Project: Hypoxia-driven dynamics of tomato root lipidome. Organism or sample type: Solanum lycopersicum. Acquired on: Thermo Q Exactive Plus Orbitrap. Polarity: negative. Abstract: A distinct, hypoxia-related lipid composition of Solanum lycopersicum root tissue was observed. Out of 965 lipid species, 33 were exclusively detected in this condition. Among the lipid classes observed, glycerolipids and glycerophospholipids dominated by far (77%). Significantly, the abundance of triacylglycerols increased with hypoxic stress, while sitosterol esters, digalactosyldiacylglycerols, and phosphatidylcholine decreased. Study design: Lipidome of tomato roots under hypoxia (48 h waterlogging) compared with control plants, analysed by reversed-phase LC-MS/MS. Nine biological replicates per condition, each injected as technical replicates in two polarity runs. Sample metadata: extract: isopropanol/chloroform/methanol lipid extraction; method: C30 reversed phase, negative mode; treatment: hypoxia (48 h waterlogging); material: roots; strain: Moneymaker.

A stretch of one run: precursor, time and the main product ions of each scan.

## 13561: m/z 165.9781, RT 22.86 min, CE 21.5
165.9780 100
69.0612 33
69.0570 9

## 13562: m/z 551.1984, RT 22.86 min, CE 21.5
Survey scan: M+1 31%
112.9841 100
70.8966 11
68.9941 10
265.7401 2
129.0367 2
302.9992 2
52.9754 2
493.6768 2
59.9562 2
495.5335 2

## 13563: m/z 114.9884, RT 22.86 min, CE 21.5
99.9243 100
68.9942 41
97.9298 14
71.0122 3
52.9114 3
111.0369 3
59.0125 3

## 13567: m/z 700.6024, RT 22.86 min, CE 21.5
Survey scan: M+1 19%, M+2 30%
307.6926 100
577.5393 94
138.8306 92
622.6708 88
612.5410 86
117.1240 76

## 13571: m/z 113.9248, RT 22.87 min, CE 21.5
68.9942 100
69.9976 96
113.9248 95
97.9298 10
59.0486 4
57.0328 2

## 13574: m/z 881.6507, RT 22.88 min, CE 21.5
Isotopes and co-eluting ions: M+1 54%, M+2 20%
235.8153 100
503.0751 88
512.8135 87
324.1929 82
148.0510 82
396.1924 81

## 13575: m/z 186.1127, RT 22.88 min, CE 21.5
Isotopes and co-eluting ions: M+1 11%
186.1127 100
125.0958 68
158.8925 13
142.8967 10
125.0596 3
139.8881 3
169.0862 3
141.9043 2
142.1223 2

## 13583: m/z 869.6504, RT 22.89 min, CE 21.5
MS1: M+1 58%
158.9736 100
641.1678 62
823.3047 59
525.8314 58
371.4128 48
167.9957 42

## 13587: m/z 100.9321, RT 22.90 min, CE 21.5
100.9321 100
85.0849 1

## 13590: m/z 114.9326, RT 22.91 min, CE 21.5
114.9327 100
99.9243 72
68.9942 49
97.9298 12
108.0092 3
62.9622 3

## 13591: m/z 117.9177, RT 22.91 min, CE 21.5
99.9243 100
117.9176 39
100.9244 17
102.9356 2

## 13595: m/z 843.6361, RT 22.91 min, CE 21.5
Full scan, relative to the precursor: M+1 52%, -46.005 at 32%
158.9743 100
115.9191 45
159.9750 35
100.9323 8
249.8270 7
316.3781 7
77.8938 6
62.0177 6

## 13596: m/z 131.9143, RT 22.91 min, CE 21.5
115.9193 100
70.6915 9
99.9243 7
100.9322 7
70.6873 3

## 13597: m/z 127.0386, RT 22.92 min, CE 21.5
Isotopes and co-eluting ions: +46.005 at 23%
83.0485 100
127.0388 33
77.0338 22
115.8811 22
56.0341 19

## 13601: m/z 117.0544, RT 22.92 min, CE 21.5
99.9243 100
73.0279 22
100.9246 13

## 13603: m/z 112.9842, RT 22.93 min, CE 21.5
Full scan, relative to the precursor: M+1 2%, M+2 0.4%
68.9942 100
112.9842 9
69.4843 2

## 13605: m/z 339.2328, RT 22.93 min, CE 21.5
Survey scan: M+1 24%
339.2327 100
163.1114 4

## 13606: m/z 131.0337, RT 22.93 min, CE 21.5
87.0436 100
113.9248 87
131.0339 57
85.0644 40
99.9241 38
59.0125 16
129.0551 16

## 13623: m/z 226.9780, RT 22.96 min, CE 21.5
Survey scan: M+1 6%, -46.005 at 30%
112.9842 100
69.0067 32
69.0024 29
68.9942 7
158.9750 4
209.1171 4
183.1380 3
115.9193 3
116.9221 2
74.0539 2
179.8678 2
84.0213 2
85.9509 2

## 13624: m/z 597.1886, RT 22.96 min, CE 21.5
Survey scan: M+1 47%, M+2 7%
158.9743 100
115.9193 39
100.9322 20
112.9840 13
507.3851 4
144.9318 3
140.8181 3
228.2073 3
214.1166 3

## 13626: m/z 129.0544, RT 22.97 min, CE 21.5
85.0280 100
129.0548 34
101.0229 33
99.9242 20
95.1074 18

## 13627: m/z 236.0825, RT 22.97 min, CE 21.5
178.0399 100
176.0246 78
174.0080 40
103.9187 30
204.9397 30
203.9401 25
91.9297 23
236.0833 20
90.9221 9
153.9101 8
194.0345 8
139.0714 8
128.9748 8
67.9564 7

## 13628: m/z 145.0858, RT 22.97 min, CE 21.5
115.9193 100
100.9321 44
101.0593 11
83.0487 10
116.9193 10
69.9962 10
145.0860 6
99.0800 6
99.9243 5
116.9269 4
101.9322 3

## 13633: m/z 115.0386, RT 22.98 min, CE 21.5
99.9242 100
68.9942 47
97.9297 12
115.0385 3
98.0235 3
51.0766 2

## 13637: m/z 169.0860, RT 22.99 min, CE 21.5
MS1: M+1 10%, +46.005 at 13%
125.0958 100
169.0860 40
125.0592 8
71.0484 8
97.0643 7
141.0910 4
123.0806 4
83.0485 4
71.0123 3
135.8461 3

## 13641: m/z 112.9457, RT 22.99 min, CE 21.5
68.9942 100

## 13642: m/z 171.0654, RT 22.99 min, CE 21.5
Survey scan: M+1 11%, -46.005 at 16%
127.0750 100
171.0652 46
70.9913 33
109.0645 20
127.1115 15
111.0805 12
112.9998 7
140.0237 6

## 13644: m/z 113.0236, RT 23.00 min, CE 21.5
68.9942 100

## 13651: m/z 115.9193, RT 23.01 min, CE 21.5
115.9193 100
99.9243 13

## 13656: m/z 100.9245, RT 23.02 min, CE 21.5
100.9321 100
100.9245 38
99.9243 35
100.9020 1
100.9659 1
101.0230 1
